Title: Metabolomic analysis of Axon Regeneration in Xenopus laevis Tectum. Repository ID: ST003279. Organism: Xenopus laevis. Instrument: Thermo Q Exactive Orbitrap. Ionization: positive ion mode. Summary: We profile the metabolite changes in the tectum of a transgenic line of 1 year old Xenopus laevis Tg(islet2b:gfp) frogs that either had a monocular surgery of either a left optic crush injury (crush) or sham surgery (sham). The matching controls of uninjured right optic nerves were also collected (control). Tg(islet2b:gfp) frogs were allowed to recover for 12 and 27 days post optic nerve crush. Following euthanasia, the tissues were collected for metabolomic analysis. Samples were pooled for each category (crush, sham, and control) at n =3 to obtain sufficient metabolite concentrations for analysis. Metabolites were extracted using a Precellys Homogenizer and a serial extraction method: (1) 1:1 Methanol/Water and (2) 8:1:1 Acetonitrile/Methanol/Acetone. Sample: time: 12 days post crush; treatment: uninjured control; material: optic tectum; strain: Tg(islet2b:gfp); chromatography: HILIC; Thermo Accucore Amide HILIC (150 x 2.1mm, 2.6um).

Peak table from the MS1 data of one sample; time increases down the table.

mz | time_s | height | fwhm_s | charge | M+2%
396.331 | 71 | 6.6e5 | 4 | - | -
541.261 | 71 | 6.5e5 | 4 | - | -
522.318 | 71 | 6.5e5 | 4 | 1 | 35
429.318 | 71 | 6.5e5 | 4 | - | -
685.391 | 71 | 6.4e5 | 4 | 1 | -
399.250 | 71 | 6.4e5 | 4 | 1 | -
614.482 | 71 | 6.3e5 | 4 | 1 | -
675.326 | 71 | 6.3e5 | 4 | 1 | 38
173.107 | 71 | 6.2e5 | 4 | - | -
528.410 | 71 | 6.2e5 | 4 | - | -
100.112 | 71 | 6.1e5 | 4 | - | -
520.332 | 71 | 6.1e5 | 4 | 1 | -
537.339 | 71 | 6.1e5 | 4 | - | -
509.287 | 71 | 6.0e5 | 4 | - | -
698.423 | 71 | 5.9e5 | 4 | 1 | -
160.133 | 71 | 5.9e5 | 5 | - | -
473.344 | 71 | 5.8e5 | 4 | - | -
527.274 | 71 | 5.8e5 | 4 | 1 | 38
111.092 | 71 | 5.7e5 | 4 | - | -
208.118 | 71 | 5.7e5 | 4 | - | -
401.287 | 71 | 5.7e5 | 4 | - | -
239.148 | 71 | 5.5e5 | 4 | - | -
146.980 | 71 | 5.5e5 | 5 | - | -
708.488 | 71 | 5.5e5 | 4 | 1 | -
242.284 | 71 | 5.5e5 | 4 | - | -
478.292 | 71 | 5.4e5 | 4 | 1 | -
445.313 | 71 | 5.4e5 | 4 | - | -
268.211 | 71 | 5.4e5 | 4 | - | -
479.358 | 71 | 5.3e5 | 4 | - | -
153.139 | 71 | 5.3e5 | 4 | - | -
586.451 | 71 | 5.3e5 | 4 | - | -
337.146 | 71 | 5.2e5 | 4 | - | -
600.467 | 71 | 5.2e5 | 4 | - | -
449.287 | 71 | 5.2e5 | 4 | - | -
313.321 | 71 | 5.1e5 | 4 | - | -
429.372 | 71 | 5.1e5 | 4 | - | -
719.352 | 71 | 5.0e5 | 4 | 1 | -
481.261 | 71 | 5.0e5 | 4 | - | -
572.436 | 71 | 5.0e5 | 4 | 1 | -
444.331 | 71 | 5.0e5 | 4 | 1 | -
581.365 | 71 | 5.0e5 | 4 | - | -
503.334 | 71 | 4.9e5 | 5 | 1 | -
399.307 | 71 | 4.9e5 | 4 | - | -
453.167 | 71 | 4.8e5 | 4 | - | -
327.073 | 71 | 4.8e5 | 4 | - | -
543.248 | 71 | 4.8e5 | 4 | - | -
585.287 | 71 | 4.8e5 | 4 | - | -
240.180 | 71 | 4.7e5 | 4 | - | -
366.292 | 71 | 4.6e5 | 4 | - | -
563.355 | 71 | 4.6e5 | 4 | - | -
564.358 | 71 | 4.5e5 | 4 | - | -
477.343 | 71 | 4.5e5 | 4 | - | -
258.279 | 71 | 4.4e5 | 4 | - | -
202.180 | 71 | 4.4e5 | 4 | - | -
503.354 | 71 | 4.4e5 | 4 | - | -
519.329 | 71 | 4.4e5 | 4 | - | -
121.974 | 71 | 4.4e5 | 6 | - | -
483.248 | 71 | 4.4e5 | 4 | - | -
533.344 | 71 | 4.3e5 | 4 | 1 | -
571.300 | 71 | 4.3e5 | 4 | - | -
452.321 | 71 | 4.3e5 | 4 | - | -
380.336 | 71 | 4.3e5 | 4 | - | -
591.386 | 71 | 4.2e5 | 4 | 1 | -
299.305 | 71 | 4.2e5 | 4 | - | -
251.185 | 71 | 4.1e5 | 4 | - | -
340.320 | 71 | 4.1e5 | 5 | - | -
437.193 | 71 | 4.1e5 | 4 | - | -
658.509 | 71 | 4.0e5 | 4 | - | -
164.040 | 71 | 4.0e5 | 6 | - | -
330.315 | 71 | 4.0e5 | 4 | - | -
505.313 | 71 | 3.9e5 | 5 | - | -
285.290 | 71 | 3.9e5 | 4 | - | -
150.128 | 71 | 3.9e5 | 5 | - | -
577.370 | 71 | 3.9e5 | 4 | - | -
338.260 | 71 | 3.8e5 | 4 | - | -
366.321 | 71 | 3.8e5 | 4 | - | -
729.417 | 71 | 3.8e5 | 4 | - | -
231.127 | 71 | 3.8e5 | 4 | - | -
356.315 | 71 | 3.8e5 | 6 | - | -
549.339 | 71 | 3.7e5 | 4 | - | -
531.386 | 71 | 3.7e5 | 4 | - | -
221.074 | 71 | 3.7e5 | 4 | - | -
271.274 | 71 | 3.7e5 | 4 | - | -
459.307 | 71 | 3.6e5 | 6 | 1 | -
615.326 | 71 | 3.5e5 | 4 | - | -
158.154 | 71 | 3.5e5 | 4 | - | -
374.341 | 71 | 3.4e5 | 4 | - | -
742.449 | 71 | 3.4e5 | 4 | - | -
302.284 | 71 | 3.4e5 | 4 | - | -
371.276 | 71 | 3.4e5 | 5 | - | -
182.190 | 71 | 3.4e5 | 4 | - | -
91.055 | 71 | 3.4e5 | 5 | - | -
489.318 | 71 | 3.3e5 | 4 | - | -
517.370 | 71 | 3.3e5 | 4 | - | -
621.397 | 71 | 3.3e5 | 4 | - | -
763.379 | 71 | 3.2e5 | 5 | - | -
625.391 | 71 | 3.2e5 | 4 | 1 | -
516.294 | 71 | 3.2e5 | 4 | - | -
630.477 | 71 | 3.2e5 | 4 | - | -
368.424 | 71 | 3.1e5 | 4 | - | -
475.302 | 71 | 3.1e5 | 4 | - | -
575.412 | 71 | 3.1e5 | 4 | - | -
270.315 | 71 | 3.1e5 | 4 | - | -
414.214 | 71 | 3.1e5 | 5 | - | -
465.261 | 71 | 3.1e5 | 7 | - | -
127.123 | 71 | 3.1e5 | 5 | - | -
635.412 | 71 | 3.0e5 | 4 | - | -
172.169 | 71 | 3.0e5 | 8 | - | -
352.305 | 71 | 3.0e5 | 4 | - | -
616.462 | 71 | 3.0e5 | 4 | - | -
633.297 | 71 | 3.0e5 | 4 | - | -
368.352 | 71 | 3.0e5 | 6 | - | -
405.260 | 71 | 3.0e5 | 4 | - | -
674.504 | 71 | 3.0e5 | 4 | - | -
644.493 | 71 | 2.9e5 | 4 | - | -
489.339 | 71 | 2.9e5 | 4 | - | -
411.161 | 71 | 2.9e5 | 4 | - | -
347.167 | 71 | 2.9e5 | 5 | - | -
547.380 | 71 | 2.9e5 | 4 | - | -
659.352 | 71 | 2.9e5 | 4 | - | -
431.276 | 71 | 2.8e5 | 9 | - | -
461.286 | 71 | 2.8e5 | 5 | - | -
461.348 | 71 | 2.8e5 | 4 | - | -
385.292 | 71 | 2.8e5 | 4 | - | -
608.384 | 71 | 2.8e5 | 4 | - | -
303.141 | 71 | 2.8e5 | 6 | - | -
342.211 | 71 | 2.8e5 | 4 | - | -
786.475 | 71 | 2.8e5 | 4 | - | -
81.988 | 71 | 2.7e5 | 6 | - | -
391.193 | 71 | 2.7e5 | 4 | - | -
376.258 | 71 | 2.7e5 | 8 | - | -
308.243 | 71 | 2.7e5 | 4 | - | -
525.287 | 71 | 2.7e5 | 4 | - | -
386.238 | 71 | 2.6e5 | 4 | - | -
371.092 | 71 | 2.6e5 | 4 | - | -
196.206 | 71 | 2.6e5 | 4 | - | -
561.396 | 71 | 2.6e5 | 4 | - | -
400.305 | 71 | 2.6e5 | 4 | - | -
312.362 | 71 | 2.5e5 | 6 | - | -
499.221 | 71 | 2.5e5 | 7 | - | -
228.232 | 71 | 2.5e5 | 7 | - | -
702.535 | 71 | 2.5e5 | 4 | - | -
629.314 | 71 | 2.4e5 | 6 | - | -
449.348 | 71 | 2.4e5 | 4 | - | -
457.276 | 71 | 2.4e5 | 8 | - | -
114.128 | 71 | 2.4e5 | 4 | - | -
130.159 | 71 | 2.3e5 | 5 | - | -
607.381 | 71 | 2.3e5 | 4 | - | -
752.514 | 71 | 2.3e5 | 4 | - | -
280.299 | 71 | 2.3e5 | 9 | - | -
285.328 | 71 | 2.3e5 | 4 | - | -
867.524 | 71 | 2.3e5 | 4 | - | -
245.110 | 71 | 2.3e5 | 7 | - | -
405.053 | 71 | 2.3e5 | 7 | - | -
451.193 | 71 | 2.2e5 | 9 | - | -
773.444 | 71 | 2.2e5 | 4 | - | -
422.383 | 71 | 2.2e5 | 6 | - | -
593.365 | 71 | 2.2e5 | 7 | - | -
69.045 | 71 | 2.2e5 | 5 | - | -
387.086 | 71 | 2.2e5 | 4 | - | -
660.488 | 71 | 2.1e5 | 4 | - | -
547.279 | 71 | 2.1e5 | 4 | - | -
533.365 | 71 | 2.1e5 | 4 | - | -
466.409 | 71 | 2.1e5 | 5 | - | -
540.446 | 71 | 2.0e5 | 4 | - | -
652.410 | 71 | 2.0e5 | 4 | - | -
545.245 | 71 | 2.0e5 | 9 | - | -
71.082 | 71 | 2.0e5 | 4 | - | -
195.149 | 71 | 2.0e5 | 4 | - | -
708.509 | 71 | 2.0e5 | 4 | - | -
473.263 | 71 | 2.0e5 | 7 | - | -
452.394 | 71 | 1.9e5 | 4 | - | -
679.438 | 71 | 1.9e5 | 4 | - | -
688.519 | 71 | 1.9e5 | 4 | - | -
680.479 | 71 | 1.9e5 | 4 | - | -
796.540 | 71 | 1.9e5 | 4 | - | -
659.582 | 71 | 1.9e5 | 4 | - | -
283.175 | 71 | 1.9e5 | 4 | - | -
434.312 | 71 | 1.9e5 | 4 | - | -
206.077 | 71 | 1.9e5 | 8 | - | -
669.417 | 71 | 1.9e5 | 4 | - | -
496.420 | 71 | 1.9e5 | 4 | - | -
732.545 | 71 | 1.8e5 | 4 | - | -
434.266 | 71 | 1.8e5 | 4 | - | -
243.155 | 71 | 1.8e5 | 7 | - | -
540.425 | 71 | 1.8e5 | 4 | - | -
665.422 | 71 | 1.8e5 | 7 | - | -
651.407 | 71 | 1.8e5 | 8 | - | -
703.378 | 71 | 1.8e5 | 4 | - | -
444.308 | 71 | 1.8e5 | 4 | - | -
445.292 | 71 | 1.7e5 | 9 | - | -
634.451 | 71 | 1.7e5 | 6 | - | -
342.101 | 71 | 1.7e5 | 4 | - | -
569.313 | 71 | 1.7e5 | 4 | - | -
474.290 | 71 | 1.7e5 | 4 | - | -
148.097 | 71 | 1.7e5 | 6 | - | -
416.284 | 71 | 1.7e5 | 4 | - | -
458.144 | 71 | 1.7e5 | 6 | - | -
352.182 | 71 | 1.7e5 | 4 | - | -
723.464 | 71 | 1.6e5 | 9 | - | -
